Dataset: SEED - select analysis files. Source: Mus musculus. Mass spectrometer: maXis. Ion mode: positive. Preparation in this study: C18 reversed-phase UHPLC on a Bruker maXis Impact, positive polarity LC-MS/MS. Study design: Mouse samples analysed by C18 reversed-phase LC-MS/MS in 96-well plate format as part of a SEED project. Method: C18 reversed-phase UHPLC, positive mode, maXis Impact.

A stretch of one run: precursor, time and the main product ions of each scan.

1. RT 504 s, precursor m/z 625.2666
(393.9704 3)
(475.9933 2)
(477.9896 4)
(538.2615 2)
(540.0061 11)
(558.0170 4)
(622.0287 100)
(623.0324 22)
(625.2667 4)

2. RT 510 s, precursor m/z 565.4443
(293.2083 14)
(294.2112 3)
(295.2239 11)
(296.2271 2)
(563.2675 1)
(563.4285 1)
(565.4445 100)

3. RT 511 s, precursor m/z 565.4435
(81.0714 1)
(293.2081 15)
(294.2136 3)
(295.2237 11)
(296.2268 2)
(562.4871 2)
(563.3210 1)
(563.3740 1)
(563.4301 3)
(563.4884 1)
(565.4443 100)

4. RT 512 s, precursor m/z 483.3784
(162.0193 3)
(187.0343 7)
(204.1043 2)
(448.2308 2)
(451.3579 3)
(453.3707 14)
(454.3659 6)
(480.2490 2)
(480.3346 2)
(481.2665 4)
(481.3117 5)
(481.3635 20)
(483.3808 100)

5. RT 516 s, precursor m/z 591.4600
(293.2086 14)
(294.2106 2)
(321.2393 11)
(322.2429 3)
(589.4282 1)
(591.4604 100)

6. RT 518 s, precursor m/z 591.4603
(293.2075 14)
(294.2110 2)
(321.2394 14)
(322.2434 3)
(589.4351 1)
(591.4600 100)

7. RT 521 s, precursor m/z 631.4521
(279.2356 2)
(293.2070 5)
(319.2226 10)
(321.2392 2)
(325.2164 3)
(333.2013 5)
(335.2171 30)
(336.2284 4)
(337.2407 3)
(351.2285 4)
(361.2339 20)
(362.2411 6)
(629.4311 8)
(631.4562 100)

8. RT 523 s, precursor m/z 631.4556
(149.1300 3)
(279.2285 3)
(293.2091 5)
(319.2267 9)
(333.2056 11)
(334.2042 4)
(335.2180 13)
(336.2213 4)
(337.2263 3)
(351.2213 5)
(361.2332 21)
(362.2395 7)
(629.4355 9)
(631.4558 100)

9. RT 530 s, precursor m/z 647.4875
(333.2382 15)
(334.2448 5)
(337.2339 100)
(338.2384 27)
(647.4872 49)

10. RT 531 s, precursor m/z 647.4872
(333.2399 13)
(334.2416 4)
(337.2346 100)
(338.2378 24)
(339.2433 3)
(645.4573 2)
(647.4862 43)

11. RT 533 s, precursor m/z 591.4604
(279.2280 4)
(291.1915 5)
(293.2080 13)
(294.2125 2)
(295.1806 3)
(295.2222 30)
(296.2276 4)
(306.2763 7)
(319.2246 56)
(320.2267 9)
(321.2378 11)
(322.2460 2)
(533.2552 4)
(534.2568 3)
(588.4268 3)
(589.4432 92)
(591.4605 100)

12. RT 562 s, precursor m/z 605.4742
(307.2240 17)
(308.2254 4)
(321.2402 10)
(322.2453 2)
(603.4146 1)
(605.4761 100)

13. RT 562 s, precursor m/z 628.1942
(73.0475 8)
(91.0559 4)
(149.0448 8)
(167.0534 4)
(207.0307 4)
(223.0626 60)
(224.0652 9)
(225.0424 20)
(226.0448 6)
(266.9979 10)
(267.9995 3)
(281.0500 16)
(282.0504 4)
(285.0084 34)
(286.0101 8)
(287.0061 5)
(297.0805 11)
(298.0857 3)
(299.0608 49)
(300.0622 10)
(301.0582 7)
(341.0179 9)
(342.0173 3)
(355.0697 100)
(356.0699 38)
(357.0671 17)
(358.0695 4)
(359.0290 20)
(360.0305 10)
(361.0260 4)
(371.1008 23)
(372.1025 10)
(373.0890 5)
(429.0900 10)
(430.0906 3)
(445.1215 3)

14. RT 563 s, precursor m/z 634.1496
(91.0563 8)
(223.0630 16)
(224.0657 22)
(225.0538 19)
(226.0486 12)
(268.9968 9)
(281.0533 12)
(285.0079 10)
(286.0070 14)
(287.0055 13)
(299.0605 10)
(300.0668 14)
(301.0598 31)
(303.0548 9)
(309.2791 8)
(355.0698 18)
(356.0706 34)
(357.0684 80)
(358.0698 60)
(359.0621 19)
(360.0330 17)
(361.0304 13)
(362.0291 10)
(372.1049 13)
(373.1007 9)
(374.0942 13)
(375.0910 9)
(631.4625 13)
(632.4507 8)
(634.1507 100)

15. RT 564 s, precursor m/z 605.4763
(87.0443 2)
(307.2236 19)
(308.2267 5)
(321.2396 10)
(322.2438 3)
(547.2645 1)
(603.4086 3)
(605.4764 100)

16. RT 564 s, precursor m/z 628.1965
(73.0478 9)
(91.0575 5)
(149.0440 9)
(167.0526 6)
(207.0320 4)
(223.0641 58)
(224.0660 11)
(225.0433 36)
(226.0439 5)
(266.9993 9)
(268.0016 4)
(281.0501 18)
(282.0524 7)
(285.0097 44)
(286.0101 11)
(287.0076 8)
(297.0849 8)
(299.0608 43)
(300.0617 10)
(301.0621 8)
(341.0183 9)
(343.0116 4)
(355.0692 100)
(356.0713 40)
(357.0670 24)
(358.0687 4)
(359.0287 26)
(360.0297 9)
(361.0294 5)
(369.1585 4)
(371.1019 27)
(372.0985 9)
(373.0926 6)
(429.0886 10)
(430.0907 9)
(445.1242 5)

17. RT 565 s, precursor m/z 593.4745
(279.2264 2)
(294.2385 2)
(337.2350 12)
(338.2346 4)
(551.3198 2)
(590.4456 5)
(591.4552 3)
(593.4746 100)

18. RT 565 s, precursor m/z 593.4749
(337.2344 18)
(590.4458 4)
(591.4592 4)
(593.4764 100)

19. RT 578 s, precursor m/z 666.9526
(87.0455 100)
(117.0913 43)
(646.4320 38)

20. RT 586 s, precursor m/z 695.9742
(87.0438 100)
(117.0902 39)
(203.1285 17)
(233.1760 14)
(389.2468 16)
(447.2921 18)
(467.3073 18)
(496.3218 14)
(505.3275 18)
(621.4144 16)
(675.4426 18)

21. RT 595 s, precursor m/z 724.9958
(87.0446 100)
(117.0869 16)
(145.0848 16)
(175.1305 13)
(704.9642 14)

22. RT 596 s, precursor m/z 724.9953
(87.0448 100)
(117.0922 23)
(203.1251 15)
(233.1716 14)
(417.2478 12)
(704.4727 14)
(706.4912 18)

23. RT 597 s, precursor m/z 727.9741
(87.0444 27)
(261.1699 5)
(704.4719 6)
(705.4753 5)
(706.4784 10)
(725.5013 10)
(725.8283 19)
(726.1636 12)
(727.9801 100)

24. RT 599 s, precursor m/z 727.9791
(87.0448 26)
(203.1257 6)
(261.1667 10)
(640.9141 7)
(706.1490 8)
(706.4925 11)
(725.1670 8)
(725.4946 30)
(725.8321 24)
(726.1693 15)
(727.9730 100)

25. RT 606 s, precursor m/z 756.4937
(87.0442 18)
(117.0890 4)
(203.1270 9)
(287.1876 4)
(417.2468 4)
(707.4640 4)
(733.4873 6)
(756.4961 100)

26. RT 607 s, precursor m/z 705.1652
(99.0803 57)
(108.0824 37)
(117.0908 87)
(175.1312 87)
(226.9581 34)
(371.2435 33)
(389.2422 56)
(409.2675 59)
(438.2971 40)
(447.2917 100)
(467.3130 52)
(487.3302 34)
(496.3256 51)
(505.3407 68)
(525.3470 34)
(554.3765 34)
(563.3748 56)
(583.3900 35)
(621.4168 41)
(622.4231 48)
(679.4587 63)
(680.4563 34)

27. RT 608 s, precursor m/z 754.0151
(87.0441 100)
(117.0888 15)
(175.1290 15)
(203.1264 17)
(229.1432 21)
(261.1728 42)
(751.4755 19)

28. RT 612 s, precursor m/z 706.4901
(87.0453 8)
(99.0790 9)
(117.0915 7)
(157.1039 8)
(175.1334 9)
(186.1251 6)
(233.1764 8)
(322.2056 7)
(351.2247 8)
(371.2409 5)
(380.2444 7)
(389.2517 16)
(409.2636 11)
(438.2873 18)
(447.2952 8)
(448.2908 5)
(467.3098 9)
(496.3316 10)
(505.3346 13)
(525.8555 6)
(554.3687 6)
(563.3766 6)
(621.4185 11)
(679.4625 12)
(680.4603 6)
(706.4861 100)

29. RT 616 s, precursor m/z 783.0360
(81.0315 25)
(87.0432 100)
(117.0903 37)
(145.0840 35)
(175.1333 41)
(203.1274 81)
(229.1456 25)
(233.1705 37)
(261.1664 35)
(319.2147 25)
(533.3243 26)
(725.4948 25)
(762.5098 26)
(765.5024 29)
(780.5060 23)

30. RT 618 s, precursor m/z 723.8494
(81.0323 28)
(87.0439 50)
(99.0819 34)
(117.0885 100)
(157.1213 30)
(175.1323 75)
(186.1239 63)
(200.1267 29)
(215.1463 33)
(351.2190 29)
(371.2375 36)
(380.2497 31)
(389.2495 82)
(409.2664 33)
(438.7869 25)
(447.2919 65)
(448.2997 25)
(467.3122 59)
(496.3284 31)
(496.8268 35)
(505.3260 42)
(525.3536 63)
(545.3602 27)
(563.3770 69)
(583.3915 37)
(621.4166 56)
(679.4614 90)
(720.4973 70)
(721.0206 30)

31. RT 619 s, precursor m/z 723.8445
(87.0438 85)
(99.0819 77)
(117.0898 80)
(175.1325 87)
(186.1234 56)
(215.1434 38)
(233.1676 31)
(313.1961 49)
(331.2133 46)
(371.2401 37)
(380.2444 45)
(389.2517 65)
(409.2697 61)
(409.7667 32)
(429.2817 39)
(437.2746 37)
(438.2849 58)
(438.7888 43)
(447.2909 100)
(467.3036 47)
(496.3310 38)
(496.8381 44)
(505.3344 93)
(506.3389 38)
(545.3709 38)
(554.3748 32)
(563.3746 72)
(612.4135 38)
(621.4158 42)
(670.4542 40)
(679.4555 67)
(719.9922 54)
(720.4888 55)
(721.0040 48)
(721.4697 30)

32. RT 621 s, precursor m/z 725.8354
(87.0422 6)
(99.0795 5)
(117.0898 17)
(157.0992 5)
(175.1322 12)
(233.1725 9)
(244.1651 5)
(273.1842 4)
(302.2062 6)
(342.2205 4)
(351.2289 5)
(371.2426 6)
(380.2469 9)
(389.2493 15)
(409.2669 15)
(438.2919 13)
(447.2869 10)
(448.2943 4)
(467.3106 12)
(467.8071 8)
(496.3344 6)
(496.8366 4)
(503.3106 4)
(505.3307 5)
(516.8342 4)
(525.3495 6)
(525.8529 6)
(554.3713 7)
(554.8848 5)
(563.3776 8)
(621.4236 14)
(641.4415 4)
(670.4580 4)
(679.4725 9)
(706.4852 5)
(725.8313 100)

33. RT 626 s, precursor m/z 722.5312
(87.0450 32)
(99.0811 22)
(117.0916 100)
(157.1016 22)
(157.1213 35)
(175.1325 52)
(186.1227 50)
(215.1460 24)
(233.1755 46)
(313.1920 16)
(342.2176 23)
(351.2239 18)
(380.2455 23)
(380.7427 31)
(389.2499 71)
(409.2628 74)
(409.7662 25)
(438.2865 39)
(438.7863 31)
(447.2939 71)
(448.3081 16)
(467.3060 44)
(467.8164 21)
(496.3290 55)
(505.3395 36)
(525.3501 52)
(525.8521 23)
(554.3774 26)
(563.3781 42)
(583.3939 33)
(621.4219 49)
(679.4625 58)
(680.4702 24)
(719.4911 32)
(720.5049 23)

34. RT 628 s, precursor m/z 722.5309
(87.0444 57)
(99.0817 32)
(117.0893 96)
(157.1017 45)
(175.1328 77)
(186.1243 100)
(215.1428 36)
(233.1770 52)
(273.1810 33)
(331.2110 40)
(342.2181 36)
(351.2265 48)
(371.2420 64)
(389.2498 78)
(409.2670 86)
(409.7647 41)
(438.2886 51)
(447.2949 82)
(467.3129 99)
(467.8083 44)
(487.3287 33)
(496.3345 45)
(496.8296 47)
(505.3364 97)
(525.3538 71)
(525.8480 54)
(554.3659 58)
(563.3773 75)
(583.3983 38)
(583.8925 38)
(603.4133 32)
(621.4195 62)
(641.4254 41)
(679.4628 91)
(680.4695 34)
(720.5116 31)

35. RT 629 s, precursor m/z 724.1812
(87.0452 27)
(99.0817 31)
(115.0761 35)
(117.0902 100)
(157.1023 36)
(157.1221 42)
(175.1304 32)
(186.1246 57)
(215.1427 28)
(233.1755 39)
(244.1653 28)
(255.1564 27)
(273.1917 29)
(291.2193 30)
(331.2072 34)
(351.2238 27)
(380.7497 28)
(389.2492 73)
(409.2686 49)
(409.7701 30)
(438.2852 40)
(438.7887 26)
(447.2930 65)
(467.3114 62)
(467.8092 37)
(496.3315 36)
(496.8309 35)
(505.3387 58)
(525.3452 51)
(525.8478 45)
(554.8757 32)
(563.3761 66)
(621.4203 57)
(622.4194 25)
(679.4654 45)
(680.4542 24)

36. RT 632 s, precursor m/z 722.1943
(87.0439 44)
(115.0763 29)
(117.0891 62)
(157.1041 34)
(157.1184 43)
(175.1283 44)
(186.1212 49)
(233.1724 35)
(313.1966 33)
(331.2056 33)
(342.2116 29)
(351.2249 56)
(380.2472 54)
(389.2502 52)
(409.2650 53)
(409.7727 37)
(429.2802 28)
(438.2866 65)
(438.7911 55)
(447.2926 90)
(448.2964 30)
(467.3079 74)
(467.8134 52)
(496.3281 49)
(496.8280 29)
(505.3365 55)
(525.3514 27)
(554.3718 29)
(554.8722 27)
(563.3762 57)
(564.3870 28)
(583.3959 34)
(621.4201 100)
(622.4168 26)
(641.4348 38)
(679.4620 45)

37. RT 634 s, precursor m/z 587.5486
(158.9642 2)
(587.5488 100)

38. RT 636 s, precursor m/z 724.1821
(87.0449 54)
(99.0814 25)
(108.0855 32)
(115.0743 36)
(117.0902 84)
(157.1190 40)
(175.1320 54)
(186.1248 41)
(215.1435 28)
(233.1747 55)
(313.1989 36)
(331.2080 42)
(380.2457 67)
(389.2516 74)
(390.2537 29)
(409.2677 51)
(438.2834 42)
(438.7828 36)
(447.2915 100)
(467.3096 43)
(467.8152 28)
(487.3247 34)
(496.3235 43)
(496.8260 48)
(505.3365 63)
(525.3475 37)
(554.3695 31)
(554.8674 30)
(563.3760 85)
(583.3839 33)
(583.8890 28)
(612.4164 34)
(621.4169 54)
(661.4505 28)
(679.4581 70)
(680.4646 32)

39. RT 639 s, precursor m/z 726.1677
(87.0439 9)
(117.0905 14)
(157.1017 7)
(175.1325 12)
(233.1720 7)
(302.2057 6)
(313.1953 8)
(331.2073 5)
(342.2153 6)
(351.2256 5)
(371.2399 8)
(380.2441 9)
(389.2493 8)
(409.2635 11)
(438.2868 13)
(447.2924 14)
(448.3031 7)
(467.3106 13)
(467.8089 5)
(496.3277 11)
(496.8272 5)
(505.3307 11)
(525.3542 11)
(525.8516 8)
(554.3766 10)
(554.8727 8)
(563.3761 15)
(564.3723 5)
(583.3989 8)
(621.4177 11)
(641.4372 6)
(670.9509 5)
(679.4557 11)
(680.4710 5)
(726.1670 100)

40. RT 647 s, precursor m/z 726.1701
(87.0435 11)
(115.0749 5)
(117.0887 7)
(157.1056 7)
(175.1312 10)
(186.1264 9)
(273.1862 5)
(313.1921 9)
(351.2294 5)
(371.2462 11)
(380.2469 8)
(380.7457 9)
(389.2507 11)
(409.2701 18)
(409.7695 6)
(437.7808 5)
(438.2884 15)
(438.7877 5)
(447.2930 15)
(448.2991 5)
(467.3111 18)
(467.8111 6)
(496.3257 12)
(505.3343 11)
(506.3298 5)
(525.3517 15)
(526.3588 6)
(554.3701 6)
(554.8775 8)
(563.3798 15)
(583.3948 6)
(621.4156 10)
(622.4194 5)
(679.4662 14)
(680.4659 7)
(726.1686 100)
